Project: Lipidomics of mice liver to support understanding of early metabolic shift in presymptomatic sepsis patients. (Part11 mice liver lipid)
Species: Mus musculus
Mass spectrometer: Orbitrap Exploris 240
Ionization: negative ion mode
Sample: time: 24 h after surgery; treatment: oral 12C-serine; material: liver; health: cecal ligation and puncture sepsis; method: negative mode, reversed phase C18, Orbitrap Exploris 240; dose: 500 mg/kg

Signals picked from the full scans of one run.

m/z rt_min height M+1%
1049.455 9.80 7.6e4 -
943.494 9.80 5.9e4 -
318.937 9.80 5.5e4 -
1250.482 9.81 5.7e4 -
885.545 9.81 5.3e4 -
1010.565 9.82 5.9e4 60
308.908 9.83 8.4e4 -
391.031 9.83 5.0e4 -
254.957 9.86 1.6e5 -
948.593 9.86 1.3e5 48
775.549 9.86 7.1e4 55
721.468 9.86 6.1e4 -
884.542 9.86 5.8e4 -
725.442 9.87 1.0e5 44
232.915 9.87 5.8e4 -
246.965 9.87 5.5e4 -
257.819 9.89 1.6e5 -
724.309 9.89 1.1e5 44
274.960 9.89 1.0e5 -
259.816 9.89 5.5e4 -
288.936 9.90 2.2e5 -
508.876 9.90 1.2e5 -
294.885 9.90 1.1e5 -
212.911 9.90 7.5e4 -
226.966 9.90 7.4e4 -
223.840 9.90 6.9e4 -
638.834 9.90 6.5e4 -
734.338 9.90 5.5e4 -
218.817 9.90 5.4e4 -
356.923 9.90 5.1e4 -
440.889 9.91 2.2e5 -
570.846 9.91 1.0e5 -
576.863 9.91 7.2e4 -
368.889 9.91 5.8e4 -
310.931 9.92 1.7e5 -
378.918 9.92 1.3e5 -
502.859 9.92 1.0e5 -
494.106 9.92 8.5e4 -
446.906 9.92 5.4e4 -
248.900 9.93 1.1e5 -
220.814 9.93 6.2e4 -
430.860 9.93 5.3e4 -
263.889 9.95 1.1e5 -
305.936 9.95 5.4e4 -
228.846 9.95 5.2e4 -
205.840 9.96 2.5e5 -
217.865 9.96 1.8e5 -
229.921 9.96 1.7e5 -
261.892 9.96 1.7e5 -
255.822 9.96 1.6e5 -
492.109 9.96 1.1e5 -
231.917 9.96 9.9e4 -
352.854 9.96 9.9e4 -
209.834 9.96 9.2e4 -
303.939 9.96 7.5e4 -
313.968 9.96 6.9e4 -
241.946 9.96 6.5e4 -
322.887 9.96 6.2e4 -
242.898 9.96 6.2e4 -
221.889 9.96 6.1e4 -
297.869 9.96 5.8e4 -
361.889 9.96 5.3e4 -
227.894 9.96 5.0e4 -
252.927 9.96 5.0e4 -
372.901 9.97 1.6e5 -
299.866 9.97 5.6e4 -
321.904 9.98 7.8e4 -
440.910 9.98 5.3e4 -
295.043 9.98 5.2e4 -
684.557 9.99 6.2e4 60
366.910 9.99 5.3e4 -
260.932 10.00 5.5e4 -
834.526 10.01 8.7e4 66
535.288 10.01 7.9e4 -
777.613 10.01 7.0e4 55
896.496 10.01 6.7e4 59
748.528 10.01 6.5e4 -
1103.477 10.01 5.3e4 -
1113.507 10.02 7.5e4 -
1227.486 10.02 7.2e4 -
1148.465 10.02 6.3e4 -
1294.468 10.02 5.4e4 -
1034.554 10.03 2.2e5 -
1086.498 10.03 1.3e5 51
460.104 10.03 6.5e4 -
1085.509 10.03 6.0e4 -
1180.485 10.03 6.0e4 -
901.586 10.05 1.3e5 -
417.207 10.05 7.0e4 -
878.521 10.05 5.3e4 -
1012.559 10.06 1.4e5 -
965.573 10.06 9.8e4 -
495.244 10.06 7.4e4 -
1160.500 10.06 6.2e4 -
1105.481 10.06 5.1e4 -
300.013 10.07 8.2e4 -
1076.533 10.07 5.3e4 -
1036.490 10.07 5.1e4 -
889.552 10.08 2.6e5 -
1158.494 10.08 2.1e5 -
952.520 10.08 1.5e5 -
972.521 10.08 1.2e5 -
957.541 10.08 9.4e4 88
1080.545 10.08 7.8e4 -
1024.525 10.08 7.0e4 -
1032.555 10.08 6.9e4 -
771.572 10.08 6.7e4 -
1122.525 10.08 6.0e4 -
1220.463 10.08 5.9e4 70
1006.616 10.08 5.4e4 -
608.526 10.09 1.9e5 42
1044.509 10.09 1.6e5 86
1013.561 10.09 1.1e5 54
1017.522 10.09 1.1e5 -
824.566 10.09 7.1e4 -
982.540 10.10 2.3e5 63
992.567 10.10 2.2e5 60
1030.541 10.10 2.0e5 -
951.530 10.10 1.6e5 -
978.524 10.10 1.6e5 -
203.087 10.10 1.4e5 -
1060.555 10.10 1.3e5 -
1164.512 10.10 1.2e5 -
977.535 10.10 1.2e5 -
1098.530 10.10 1.2e5 -
1089.506 10.10 1.1e5 -
347.020 10.10 9.4e4 -
843.568 10.10 8.4e4 -
1128.540 10.10 6.9e4 -
975.523 10.10 6.6e4 -
1040.504 10.10 5.6e4 -
495.220 10.10 5.3e4 -
607.328 10.11 2.5e5 -
964.570 10.11 1.8e5 -
676.514 10.11 8.0e4 47
986.513 10.11 6.9e4 -
1051.534 10.11 6.4e4 -
724.528 10.11 6.2e4 -
1149.471 10.11 6.1e4 -
1181.490 10.11 5.6e4 -
1094.523 10.11 5.2e4 -
848.584 10.12 2.4e5 31
890.550 10.12 1.9e5 53
966.505 10.12 1.5e5 64
770.572 10.12 1.3e5 44
465.247 10.12 1.2e5 -
201.071 10.12 8.6e4 -
207.651 10.12 8.1e4 -
953.521 10.12 6.4e4 -
940.508 10.12 6.2e4 -
976.522 10.13 1.2e5 -
208.977 10.13 1.2e5 -
980.519 10.13 1.2e5 51
1151.477 10.13 8.3e4 -
1080.477 10.13 7.7e4 -
830.753 10.13 5.8e4 -
1190.510 10.13 5.1e4 -
1035.563 10.14 2.3e5 37
1021.517 10.14 1.3e5 78
1034.489 10.14 1.2e5 56
979.526 10.14 1.0e5 -
1165.515 10.14 8.5e4 -
1061.558 10.14 7.6e4 -
507.293 10.14 6.2e4 -
1123.532 10.14 5.3e4 -
1018.511 10.15 2.2e5 56
916.562 10.15 1.4e5 -
222.985 10.15 9.7e4 -
203.074 10.15 8.7e4 -
965.194 10.15 8.6e4 96
1074.527 10.15 7.5e4 102
1097.528 10.17 2.1e5 -
1050.526 10.17 1.1e5 -
973.523 10.17 8.2e4 -
905.532 10.17 6.9e4 -
1159.500 10.18 1.1e5 -
1112.497 10.18 1.1e5 -
203.978 10.18 6.3e4 -
1108.488 10.18 6.2e4 69
1102.543 10.18 6.0e4 -
1142.516 10.18 5.9e4 84
449.312 10.18 5.6e4 -
1242.454 10.18 5.4e4 64
956.536 10.19 1.6e5 -
1226.482 10.19 1.0e5 -
1031.544 10.19 6.9e4 -
241.946 10.20 6.5e4 -
1102.477 10.20 6.2e4 -
1288.451 10.20 5.8e4 -
300.003 10.20 5.6e4 -
1174.468 10.20 5.3e4 86
1041.512 10.20 5.0e4 -
249.978 10.21 2.3e5 24
239.949 10.21 1.8e5 -
225.897 10.21 1.5e5 -
846.481 10.21 1.0e5 44
239.903 10.21 9.7e4 -
352.853 10.21 6.4e4 -
231.871 10.21 5.5e4 -
1157.491 10.21 5.4e4 -
